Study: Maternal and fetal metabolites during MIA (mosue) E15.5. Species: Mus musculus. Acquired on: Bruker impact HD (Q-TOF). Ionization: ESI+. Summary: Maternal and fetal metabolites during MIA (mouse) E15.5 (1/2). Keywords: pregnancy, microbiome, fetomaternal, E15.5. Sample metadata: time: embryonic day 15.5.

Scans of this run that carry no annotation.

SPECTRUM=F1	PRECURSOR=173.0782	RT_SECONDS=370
m/z (Th),RelativeIntensity
107.9512,38
118.9084,41
126.9281,20
130.0582,52
131.9934,54
149.9402,103
150.0146,105
151.9399,52
160.9742,31
173.0783,1000

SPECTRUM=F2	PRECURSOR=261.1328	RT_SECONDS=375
m/z (Th),RelativeIntensity
82.9474,125
168.9522,109
172.1110,97
202.1023,148
204.0174,89
204.9946,105
218.1147,93
223.0344,113
244.1106,86
261.1327,1000

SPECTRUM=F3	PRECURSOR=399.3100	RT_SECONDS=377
m/z (Th),RelativeIntensity
75.0428,100
232.9044,100
259.0999,82
266.9111,122
298.9730,94
304.8947,88
311.2941,85
327.9158,91
336.2082,85
399.3098,1000

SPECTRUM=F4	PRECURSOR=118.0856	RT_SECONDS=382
m/z (Th),RelativeIntensity
98.0175,179
108.9127,49
118.0858,1000

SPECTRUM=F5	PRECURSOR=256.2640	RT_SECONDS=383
m/z (Th),RelativeIntensity
156.1395,135
159.0128,251
177.0114,143
194.9863,135
195.0160,189
196.9982,127
199.0523,112
214.9919,131
239.1522,124
256.2653,1000

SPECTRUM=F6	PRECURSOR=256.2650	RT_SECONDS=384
m/z (Th),RelativeIntensity
84.9583,116
152.9889,81
164.9148,89
166.0177,81
196.9811,81
205.0004,96
237.0395,93
251.0146,62
256.2641,1000

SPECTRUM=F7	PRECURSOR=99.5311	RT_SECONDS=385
m/z (Th),RelativeIntensity
87.0043,1000
87.5056,457
96.0074,443
99.5334,400

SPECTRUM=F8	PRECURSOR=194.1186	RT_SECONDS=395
m/z (Th),RelativeIntensity
131.0054,164
135.0440,242
136.0190,114
152.9306,123
170.9460,137
173.0497,110
176.0615,146
177.0095,110
187.9919,142
194.1195,1000

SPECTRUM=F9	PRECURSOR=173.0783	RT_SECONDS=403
m/z (Th),RelativeIntensity
84.9571,48
108.9149,69
130.0629,50
131.9313,45
148.9687,48
149.9392,69
151.9393,53
153.9638,53
167.9486,53
173.0788,1000

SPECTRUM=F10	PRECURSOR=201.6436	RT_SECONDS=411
m/z (Th),RelativeIntensity
109.9810,950
153.9411,625
161.0846,800
166.9908,800
179.1300,1000
187.8204,850
188.1439,775
190.1318,700
196.8183,800
199.1414,600

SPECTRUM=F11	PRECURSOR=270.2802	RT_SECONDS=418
m/z (Th),RelativeIntensity
109.0993,79
116.1031,97
149.0108,159
162.9984,103
167.0279,79
186.1948,128
200.8586,79
233.0356,76
258.9598,90
270.2773,1000

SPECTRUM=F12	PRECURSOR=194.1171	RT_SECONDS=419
m/z (Th),RelativeIntensity
74.9317,77
89.0509,77
95.0494,88
126.0726,109
135.0457,192
135.0679,72
151.9509,69
152.9245,80
174.1010,101
194.1186,1000

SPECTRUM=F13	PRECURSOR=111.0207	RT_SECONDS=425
m/z (Th),RelativeIntensity
83.0505,214
87.0046,581
88.0035,295
96.0091,1000
97.0071,616
97.0350,339
106.0125,295
108.0144,259
108.9591,143
109.0181,500

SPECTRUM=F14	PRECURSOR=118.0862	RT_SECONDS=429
m/z (Th),RelativeIntensity
90.0565,116
118.0848,1000

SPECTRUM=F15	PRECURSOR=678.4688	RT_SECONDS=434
m/z (Th),RelativeIntensity
125.0013,28
184.0268,33
184.0714,1000
185.0750,84
274.9526,25
345.9707,32
354.0757,25
495.6851,31
666.6431,30
678.4745,509

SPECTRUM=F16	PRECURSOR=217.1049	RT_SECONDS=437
m/z (Th),RelativeIntensity
151.9697,37
167.0252,43
170.0493,101
173.0693,64
194.9837,82
201.1097,41
217.1037,1000

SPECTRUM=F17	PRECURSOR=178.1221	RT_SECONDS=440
m/z (Th),RelativeIntensity
116.9778,115
119.0471,82
125.9615,62
134.0145,56
135.9248,53
155.9669,38
178.1202,1000

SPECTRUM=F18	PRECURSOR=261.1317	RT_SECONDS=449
m/z (Th),RelativeIntensity
140.9982,605
175.0987,442
176.9878,465
185.9946,1000
223.0524,419
224.0509,512
227.0591,465

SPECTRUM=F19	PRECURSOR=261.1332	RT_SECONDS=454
m/z (Th),RelativeIntensity
151.9828,74
172.0042,97
188.1271,89
191.0231,78
203.0651,93
205.0462,70
224.0002,51
233.0309,105
261.1296,1000

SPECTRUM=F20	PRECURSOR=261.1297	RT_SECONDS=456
m/z (Th),RelativeIntensity
130.9973,194
149.0235,216
167.0261,145
167.9715,115
168.2032,159
169.0241,194
176.9744,88
237.9956,119
246.2040,159
261.1335,1000

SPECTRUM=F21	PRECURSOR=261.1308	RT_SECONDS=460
m/z (Th),RelativeIntensity
167.9782,101
175.0081,97
177.0167,70
258.9721,109
261.1309,1000

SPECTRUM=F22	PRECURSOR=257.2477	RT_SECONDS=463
m/z (Th),RelativeIntensity
103.0754,65
117.0920,100
145.1228,181
147.0672,112
201.1395,69
257.2490,1000

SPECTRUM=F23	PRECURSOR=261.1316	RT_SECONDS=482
m/z (Th),RelativeIntensity
183.9401,100
184.0280,96
189.0075,119
194.0103,96
206.1120,114
221.0951,119
237.0870,50
261.1305,1000

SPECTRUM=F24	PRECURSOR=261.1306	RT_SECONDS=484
m/z (Th),RelativeIntensity
131.0003,205
136.9579,177
150.0244,91
168.9816,118
218.1411,127
249.0567,109
261.1332,1000

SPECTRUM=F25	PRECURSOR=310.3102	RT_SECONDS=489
m/z (Th),RelativeIntensity
80.9477,108
81.0547,101
158.0036,119
212.1962,119
214.8687,112
226.9982,126
274.0793,154
275.9395,115
292.0950,136
310.3123,1000

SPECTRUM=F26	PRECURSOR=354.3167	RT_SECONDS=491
m/z (Th),RelativeIntensity
132.9872,155
137.1344,142
313.2924,226
331.2718,230
331.3056,783
332.3014,168
332.7000,133
344.0095,133
349.3110,164
354.3197,1000

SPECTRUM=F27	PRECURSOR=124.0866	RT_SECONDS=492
m/z (Th),RelativeIntensity
123.0541,70
123.0892,179
124.0405,116
124.0878,1000

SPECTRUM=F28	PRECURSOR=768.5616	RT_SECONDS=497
m/z (Th),RelativeIntensity
135.0018,179
148.1117,158
167.1804,133
184.0700,308
267.2746,250
341.3072,712
583.4097,162
627.5338,1000
628.5440,642
768.5558,867

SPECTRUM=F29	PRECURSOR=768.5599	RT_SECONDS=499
m/z (Th),RelativeIntensity
184.0749,195
311.3107,111
341.3036,203
599.9485,105
627.5397,1000
628.5392,471
629.5499,115
766.5112,111
766.5780,153
768.5539,966

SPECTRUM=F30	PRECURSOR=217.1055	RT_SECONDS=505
m/z (Th),RelativeIntensity
80.9469,33
133.9284,31
135.9266,32
151.9411,27
153.9381,18
166.0308,37
167.0225,20
169.9421,40
217.1039,1000
